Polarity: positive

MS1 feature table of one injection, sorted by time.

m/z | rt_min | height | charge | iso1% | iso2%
254.592 | 1.97 | 9.9e3 | - | - | -
291.575 | 1.97 | 4.5e3 | - | - | -
262.083 | 1.97 | 4.0e3 | - | - | -
267.564 | 1.97 | 3.8e3 | - | - | -
182.069 | 1.97 | 3.4e3 | - | - | -
346.966 | 1.97 | 3.2e3 | - | - | -
574.128 | 1.97 | 2.2e4 | 1 | 20 | -
255.608 | 1.97 | 1.3e4 | - | - | -
306.542 | 1.97 | 9.7e3 | 2 | 29 | -
359.193 | 1.97 | 9.4e3 | 1 | 15 | -
315.548 | 1.97 | 4.5e3 | - | - | -
331.552 | 1.97 | 4.1e3 | - | - | -
612.075 | 1.97 | 3.8e3 | - | - | -
305.085 | 1.98 | 1.4e4 | - | - | -
257.979 | 1.98 | 5.0e3 | - | - | -
339.684 | 1.98 | 3.3e3 | - | - | -
328.694 | 1.98 | 1.5e4 | 2 | 40 | -
329.194 | 1.98 | 4.9e3 | - | - | -
534.216 | 1.98 | 4.5e3 | 2 | 49 | -
523.226 | 1.98 | 4.4e3 | 2 | 52 | -
590.122 | 1.98 | 3.8e3 | - | - | -
452.096 | 1.98 | 3.5e3 | - | - | -
265.080 | 1.99 | 2.5e4 | - | - | -
509.220 | 1.99 | 8.4e3 | 2 | 45 | -
430.740 | 1.99 | 3.8e3 | - | - | -
147.035 | 1.99 | 3.6e3 | - | - | -
146.060 | 2.00 | 2.4e4 | - | - | -
220.060 | 2.00 | 2.3e4 | - | - | -
192.066 | 2.00 | 1.4e4 | - | - | -
174.053 | 2.00 | 1.1e4 | - | - | -
118.064 | 2.00 | 8.8e3 | - | - | -
88.953 | 2.02 | 2.4e4 | - | - | -
188.920 | 2.02 | 1.4e4 | - | - | -
318.879 | 2.02 | 1.3e4 | - | - | -
387.182 | 2.02 | 1.1e4 | - | - | -
100.112 | 2.02 | 1.1e4 | - | - | -
88.021 | 2.02 | 9.6e3 | - | - | -
350.836 | 2.02 | 9.6e3 | - | - | -
77.039 | 2.02 | 9.2e3 | - | - | -
231.908 | 2.02 | 7.7e3 | - | - | -
259.989 | 2.02 | 7.2e3 | - | - | -
91.053 | 2.02 | 6.0e3 | - | - | -
382.070 | 2.02 | 5.6e3 | - | - | -
343.199 | 2.02 | 3.7e3 | - | - | -
236.070 | 2.02 | 8.7e3 | - | - | -
218.974 | 2.02 | 4.8e3 | - | - | -
326.143 | 2.04 | 6.2e3 | - | - | -
427.223 | 2.04 | 5.1e3 | - | - | -
195.964 | 2.05 | 3.6e3 | - | - | -
201.121 | 2.05 | 6.8e3 | - | - | -
316.172 | 2.05 | 4.1e3 | - | - | -
616.315 | 2.05 | 3.2e3 | 2 | 64 | -
247.611 | 2.05 | 3.2e3 | - | - | -
510.187 | 2.05 | 3.2e3 | - | - | -
247.128 | 2.06 | 2.1e4 | - | - | -
273.058 | 2.06 | 1.5e4 | - | - | -
137.046 | 2.06 | 1.1e4 | - | - | -
359.191 | 2.06 | 3.7e3 | - | - | -
572.521 | 2.07 | 5.4e3 | 2 | 72 | -
276.181 | 2.07 | 5.0e3 | - | - | -
295.128 | 2.07 | 1.6e4 | - | - | -
279.092 | 2.07 | 7.3e3 | - | - | -
386.557 | 2.07 | 3.8e3 | - | - | -
187.056 | 2.08 | 3.5e3 | - | - | -
272.933 | 2.08 | 6.4e3 | - | - | -
417.714 | 2.08 | 5.2e3 | 2 | 51 | -
318.165 | 2.08 | 3.6e3 | - | - | -
218.977 | 2.09 | 4.6e3 | - | - | -
302.194 | 2.10 | 5.5e3 | - | - | -
220.117 | 2.11 | 1.9e4 | - | - | -
242.097 | 2.11 | 6.1e3 | - | - | -
424.721 | 2.11 | 4.6e3 | - | - | -
376.171 | 2.11 | 3.6e3 | 1 | 23 | -
252.071 | 2.14 | 1.2e4 | - | - | -
409.173 | 2.15 | 5.6e3 | 2 | 39 | -
70.013 | 2.15 | 5.3e3 | - | - | -
129.979 | 2.15 | 4.6e3 | - | - | -
201.122 | 2.15 | 1.0e4 | 1 | 15 | -
236.070 | 2.15 | 7.3e3 | - | - | -
223.109 | 2.16 | 1.2e4 | - | - | -
203.112 | 2.16 | 1.8e4 | 2 | 21 | -
120.080 | 2.16 | 1.7e4 | 1 | 11 | -
423.224 | 2.16 | 9.6e3 | - | - | -
180.108 | 2.16 | 4.8e3 | 2 | 31 | -
431.533 | 2.17 | 1.4e4 | 3 | 57 | -
635.799 | 2.17 | 5.0e3 | 2 | 50 | -
432.199 | 2.17 | 3.2e3 | - | - | -
185.023 | 2.17 | 8.1e3 | - | - | -
255.945 | 2.18 | 1.4e4 | - | - | -
243.133 | 2.18 | 3.7e3 | - | - | -
289.153 | 2.19 | 1.5e4 | - | - | -
408.884 | 2.19 | 8.0e3 | 3 | 60 | -
118.123 | 2.19 | 6.6e3 | - | - | -
316.185 | 2.19 | 5.3e3 | 1 | 23 | -
203.034 | 2.19 | 3.9e3 | - | - | -
361.172 | 2.19 | 3.8e3 | - | - | -
154.990 | 2.20 | 6.8e3 | - | - | -
207.112 | 2.20 | 5.9e3 | - | - | -
312.195 | 2.20 | 4.1e3 | 1 | 23 | -
201.044 | 2.20 | 1.2e4 | - | - | -
